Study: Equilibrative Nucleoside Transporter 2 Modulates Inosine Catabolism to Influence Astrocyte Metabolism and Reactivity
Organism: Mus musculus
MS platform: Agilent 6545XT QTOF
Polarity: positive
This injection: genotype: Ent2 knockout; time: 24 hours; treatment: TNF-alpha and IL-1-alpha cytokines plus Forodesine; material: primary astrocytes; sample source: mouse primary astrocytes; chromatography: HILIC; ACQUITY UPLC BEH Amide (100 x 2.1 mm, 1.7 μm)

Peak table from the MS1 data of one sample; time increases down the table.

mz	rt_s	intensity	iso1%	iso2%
240.100	249	6.5e2	-	-
71.073	249	5.3e2	-	-
321.066	249	5.3e2	-	-
80.974	249	4.8e2	-	-
545.180	249	3.9e2	-	-
306.088	249	6.7e2	-	-
386.119	249	5.0e2	-	-
370.244	249	4.6e2	-	-
426.112	249	4.5e2	-	-
399.043	250	8.2e2	-	-
441.089	250	4.2e2	-	-
384.065	250	8.3e2	-	-
448.074	250	7.7e2	-	-
432.099	250	3.2e2	-	-
244.901	251	8.7e2	-	-
228.927	251	6.6e2	-	-
102.091	251	4.0e2	-	-
169.133	252	4.6e2	-	-
200.912	252	4.5e2	-	-
276.191	252	6.5e2	-	-
55.054	252	5.6e2	-	-
130.050	254	3.7e2	-	-
100.076	254	4.9e2	-	-
598.045	254	3.8e2	-	-
560.090	255	1.4e3	18	-
227.187	255	6.3e2	-	-
156.077	255	3.9e2	-	-
113.071	255	3.6e2	-	-
202.179	255	2.9e2	-	-
195.003	256	7.7e2	-	-
291.974	256	9.5e2	-	-
276.000	256	6.2e2	-	-
252.904	257	3.2e2	-	-
269.233	258	6.8e2	-	-
358.216	258	6.0e2	-	-
97.065	258	3.6e2	-	-
422.749	258	2.7e2	-	-
364.200	259	4.5e2	-	-
370.753	259	4.1e2	-	-
156.149	259	3.1e2	-	-
436.724	259	5.8e2	-	-
124.087	259	5.2e2	-	-
438.722	259	2.9e2	-	-
82.998	260	4.6e2	-	-
476.716	260	3.0e2	-	-
95.060	260	4.4e2	-	-
204.226	260	4.0e2	-	-
130.050	260	3.1e2	-	-
356.777	260	2.9e2	-	-
298.813	261	9.4e2	-	-
405.208	261	8.3e2	-	-
354.778	261	7.9e2	-	-
222.113	261	3.4e2	-	-
460.743	261	2.4e2	-	-
314.786	263	4.9e2	-	-
202.179	263	3.2e2	-	-
574.264	264	6.4e2	-	-
239.223	264	3.1e2	-	-
381.079	265	8.6e2	-	-
470.236	267	3.2e2	-	-
200.095	267	3.1e2	-	-
499.009	267	5.9e2	-	-
483.036	267	5.5e2	-	-
219.025	267	5.1e2	-	-
186.197	267	4.3e2	-	-
348.067	268	5.2e2	-	-
392.057	268	4.1e2	-	-
520.991	268	3.2e2	-	-
258.181	268	7.9e2	-	-
99.099	268	6.6e2	-	-
481.020	269	6.6e2	-	-
496.995	269	5.1e2	-	-
534.951	269	3.2e2	-	-
79.054	269	2.9e2	-	-
262.128	269	1.3e3	-	-
215.138	269	3.7e2	-	-
518.977	269	3.3e2	-	-
185.175	270	6.0e2	-	-
437.302	270	3.8e2	-	-
468.918	271	8.5e2	-	-
207.998	271	7.9e2	-	-
241.130	271	7.8e2	-	-
452.943	271	6.2e2	-	-
653.924	271	4.2e2	-	-
330.213	271	3.6e2	-	-
247.952	271	3.6e2	-	-
463.317	271	2.9e2	-	-
430.962	271	1.3e3	-	-
446.935	271	9.3e2	-	-
414.988	271	5.7e2	-	-
637.951	271	5.2e2	-	-
263.925	271	5.1e2	-	-
113.023	271	5.0e2	-	-
484.892	271	3.9e2	-	-
218.124	271	3.8e2	-	-
70.065	272	7.9e2	-	-
229.979	272	7.4e2	-	-
375.097	272	5.5e2	-	-
293.163	272	4.7e2	-	-
95.086	272	3.6e2	-	-
301.920	272	3.2e2	-	-
213.207	272	3.5e2	-	-
172.181	273	8.9e2	-	-
112.099	273	4.5e2	-	-
73.085	274	9.7e2	-	-
129.102	274	9.8e2	-	-
153.138	274	6.0e2	-	-
338.806	274	4.6e2	-	-
282.839	274	3.7e2	-	-
125.071	274	3.2e2	-	-
162.900	274	3.1e2	-	-
298.813	275	6.4e2	-	-
354.778	275	5.0e2	-	-
204.226	275	2.7e2	-	-
81.070	276	2.7e2	-	-
83.050	276	2.4e2	-	-
399.199	276	2.9e2	-	-
223.977	276	2.4e2	-	-
167.107	276	2.4e2	-	-
347.084	277	7.4e2	-	-
249.910	277	3.4e2	-	-
215.964	277	6.8e2	-	-
209.956	277	6.4e2	-	-
74.024	277	4.8e2	-	-
437.302	277	2.9e2	-	-
88.039	278	4.8e2	-	-
402.931	278	3.8e2	-	-
375.098	278	3.2e2	-	-
386.957	278	3.0e2	-	-
79.054	279	3.1e2	-	-
198.087	280	3.5e2	-	-
159.149	280	2.8e2	-	-
100.075	281	4.6e2	-	-
124.086	281	3.0e2	-	-
144.065	281	1.4e3	-	-
116.071	281	1.3e3	-	-
245.113	281	7.5e2	-	-
95.060	281	5.2e2	-	-
162.076	281	4.7e2	-	-
82.998	281	4.2e2	-	-
91.054	281	3.0e2	-	-
181.109	282	8.5e2	-	-
210.087	282	6.7e2	-	-
210.196	282	4.1e2	-	-
83.050	282	3.2e2	-	-
99.044	282	4.4e2	-	-
162.899	283	5.4e2	-	-
436.724	283	4.0e2	-	-
165.054	283	3.9e2	-	-
178.873	284	1.1e3	-	-
338.805	284	6.7e2	-	-
404.776	284	3.8e2	-	-
420.750	284	5.0e2	-	-
156.102	285	1.2e3	-	-
99.099	285	6.9e2	-	-
157.169	285	2.6e2	-	-
103.955	285	3.9e2	-	-
229.202	285	2.3e2	-	-
138.066	286	5.7e2	-	-
249.108	286	5.3e2	-	-
113.115	286	7.9e2	-	-
354.779	286	5.9e2	-	-
120.065	286	5.3e2	-	-
282.839	286	5.2e2	-	-
208.038	286	3.8e2	-	-
56.049	286	3.4e2	-	-
314.786	287	3.6e2	-	-
102.055	287	3.2e2	-	-
113.060	288	3.0e2	-	-
130.050	288	3.9e2	-	-
109.101	288	2.8e2	-	-
463.958	289	1.5e3	-	-
447.985	289	1.0e3	-	-
330.072	289	9.9e2	-	-
179.048	289	8.4e2	-	-
485.940	289	6.3e2	-	-
501.913	289	5.5e2	-	-
523.895	289	4.1e2	-	-
101.060	289	2.9e2	-	-
96.080	290	9.9e2	-	-
100.112	290	5.4e2	-	-
108.080	290	3.0e2	-	-
115.076	290	2.6e2	-	-
222.054	291	6.0e2	-	-
140.126	291	4.4e2	-	-
196.856	291	4.1e2	-	-
75.092	292	3.5e2	-	-
165.054	292	3.4e2	-	-
314.786	292	3.4e2	-	-
157.169	293	2.9e2	-	-
322.258	295	3.3e2	-	-
149.024	296	3.6e2	-	-
115.076	296	3.3e2	-	-
110.096	296	1.5e3	-	-
204.226	296	3.9e2	-	-
108.080	296	3.1e2	-	-
298.813	297	7.8e2	-	-
246.181	297	5.1e2	-	-
111.080	297	4.1e2	-	-
322.830	297	3.3e2	-	-
144.927	298	8.0e2	-	-
402.234	298	5.3e2	-	-
404.776	298	4.1e2	-	-
135.044	298	2.6e2	-	-
165.054	299	3.4e2	-	-
426.047	300	6.3e2	-	-
408.008	300	4.4e2	-	-
125.107	300	1.1e3	-	-
200.095	300	5.0e2	-	-
370.052	300	4.2e2	-	-
468.093	301	6.5e2	-	-
128.126	301	6.4e2	-	-
386.025	301	5.7e2	-	-
109.076	301	3.6e2	-	-
119.035	301	3.4e2	-	-
82.065	301	1.1e3	-	-
142.142	301	6.8e2	-	-
82.914	301	4.5e2	-	-
90.110	301	4.0e2	-	-
75.092	301	4.0e2	-	-
213.208	301	3.6e2	-	-
98.975	302	1.4e3	-	-
129.102	303	3.5e2	-	-
261.174	304	9.8e2	-	-
116.107	304	5.4e2	-	-
152.070	304	2.9e2	-	-
630.068	304	1.2e3	-	-
668.024	304	9.2e2	-	-
683.998	304	8.0e2	-	-
138.055	304	5.6e2	-	-
99.044	304	4.5e2	-	-
705.980	304	4.3e2	-	-
139.075	304	2.8e2	-	-
153.091	304	2.7e2	-	-
322.259	305	4.3e2	-	-
102.056	305	3.2e2	-	-
186.075	305	6.9e2	-	-
122.081	305	4.1e2	-	-
124.086	305	3.7e2	-	-
79.054	305	3.1e2	-	-
212.841	306	8.7e2	-	-
111.080	306	4.9e2	-	-
446.135	306	4.5e2	-	-
463.317	306	4.2e2	-	-
121.101	306	3.7e2	-	-
375.098	306	1.0e3	-	-
196.867	306	6.0e2	-	-
109.101	306	3.5e2	-	-
123.055	307	1.2e3	-	-
702.070	307	9.0e2	-	-
331.197	307	7.0e2	-	-
86.060	307	6.8e2	-	-
125.071	307	3.5e2	-	-
122.096	307	2.4e2	-	-
333.195	307	6.3e2	-	-
686.095	307	5.6e2	-	-
130.159	307	3.9e2	-	-
104.071	307	3.0e2	-	-
213.208	308	4.4e2	-	-
178.873	309	7.0e2	-	-
159.168	309	1.2e3	-	-
143.154	309	6.9e2	-	-
282.839	309	4.3e2	-	-
338.805	309	3.6e2	-	-
152.070	309	3.3e2	-	-
103.955	310	4.5e2	-	-
204.225	310	3.9e2	-	-
225.206	310	3.5e2	-	-
404.777	310	2.9e2	-	-
322.831	310	2.5e2	-	-
298.813	310	4.6e2	-	-
200.095	310	3.5e2	-	-
139.075	310	3.4e2	-	-
130.142	311	1.3e3	-	-
202.179	311	5.2e2	-	-
162.899	311	4.0e2	-	-
94.930	311	3.8e2	-	-
186.196	311	3.4e2	-	-
420.750	311	3.4e2	-	-
201.102	311	4.5e2	-	-
354.778	311	3.5e2	-	-
147.169	312	7.5e2	-	-
82.914	312	4.6e2	-	-
165.054	312	3.7e2	-	-
97.028	312	4.4e2	-	-
127.075	313	2.6e2	-	-
77.038	313	4.9e2	-	-
429.239	313	4.2e2	-	-
511.095	314	1.1e3	-	-
115.076	314	4.7e2	-	-
498.989	314	3.4e2	-	-
634.113	314	1.4e3	-	-
194.033	314	1.1e3	-	-
234.025	314	1.1e3	-	-
672.068	314	8.6e2	-	-
98.000	314	7.4e2	-	-
184.073	314	7.1e2	-	-
87.055	314	6.2e2	-	-
446.134	314	5.1e2	-	-
694.049	314	4.6e2	-	-
451.240	314	3.3e2	-	-
389.902	314	2.6e2	-	-
564.081	315	9.7e2	-	-
656.094	315	7.2e2	-	-
548.108	315	5.5e2	-	-
269.944	315	5.1e2	-	-
253.970	315	4.7e2	-	-
227.126	315	3.7e2	-	-
402.096	315	3.4e2	-	-
375.098	315	9.2e2	-	-
483.016	315	4.0e2	-	-
91.054	315	3.8e2	-	-
182.081	315	2.7e2	-	-
463.317	316	3.8e2	-	-
196.877	316	6.2e2	-	-
212.851	316	5.3e2	-	-
109.075	316	3.4e2	-	-
125.071	316	3.3e2	-	-
103.955	317	3.6e2	-	-
108.080	317	3.1e2	-	-
130.142	317	1.2e3	-	-
144.927	317	6.2e2	-	-
178.874	317	4.3e2	-	-
103.086	317	3.2e2	-	-
82.997	317	3.2e2	-	-
186.197	317	3.0e2	-	-
123.056	317	2.9e2	-	-
58.065	318	1.1e3	-	-
156.149	318	8.2e2	-	-
605.016	318	4.8e2	-	-
169.086	318	4.5e2	-	-
124.086	318	3.9e2	-	-
210.196	318	3.3e2	-	-
484.902	319	3.7e2	-	-
405.008	319	1.2e3	-	-
447.066	319	1.1e3	-	-
362.014	319	6.7e2	-	-
346.041	319	6.2e2	-	-
264.089	319	4.9e2	-	-
345.129	319	3.0e2	-	-
97.028	320	1.5e3	-	-
697.099	320	7.5e2	-	-
446.947	320	6.7e2	-	-
110.035	320	5.1e2	-	-
102.056	320	4.6e2	-	-
408.991	320	1.4e3	-	-
424.965	320	1.2e3	-	-
79.054	320	3.9e2	-	-
113.060	320	3.8e2	-	-
462.921	320	3.7e2	-	-
393.017	320	3.4e2	-	-
119.035	320	3.2e2	-	-
147.169	321	5.8e2	-	-
437.302	321	3.8e2	-	-
429.239	321	2.9e2	-	-
78.984	322	4.5e2	-	-
109.076	322	2.7e2	-	-
203.150	323	1.4e3	-	-
116.071	323	4.3e2	-	-
59.060	323	4.1e2	-	-
122.081	323	3.4e2	-	-
294.854	324	7.4e2	-	-
310.828	324	4.7e2	-	-
399.347	324	4.1e2	-	-
142.947	324	3.5e2	-	-
103.955	325	4.0e2	-	-
356.075	326	6.9e2	-	-
280.963	326	5.1e2	-	-
416.859	327	5.9e2	-	-
454.815	327	3.3e2	-	-
400.899	327	4.0e2	-	-
252.053	327	3.6e2	-	-
302.923	327	3.0e2	-	-
80.974	328	2.6e2	-	-
465.991	328	1.2e3	-	-
450.017	328	8.0e2	-	-
348.070	328	4.3e2	-	-
158.921	329	7.3e2	-	-
324.059	330	3.9e2	-	-
149.024	330	7.3e2	-	-
142.948	330	4.9e2	-	-
223.977	331	8.4e2	-	-
125.071	331	3.5e2	-	-
251.982	331	3.1e2	-	-
121.064	332	2.6e2	-	-
299.941	333	4.3e2	-	-
198.027	333	3.5e2	-	-
164.008	333	1.5e3	-	-
321.000	333	7.5e2	-	-
120.966	333	5.8e2	-	-
121.101	333	5.5e2	-	-
113.060	333	5.1e2	-	-
77.038	333	4.3e2	-	-
283.045	334	1.3e3	-	-
305.027	334	8.9e2	-	-
532.186	334	4.6e2	-	-
55.054	334	3.0e2	-	-
84.045	334	8.8e2	-	-
211.038	334	6.0e2	-	-
185.990	334	3.9e2	-	-
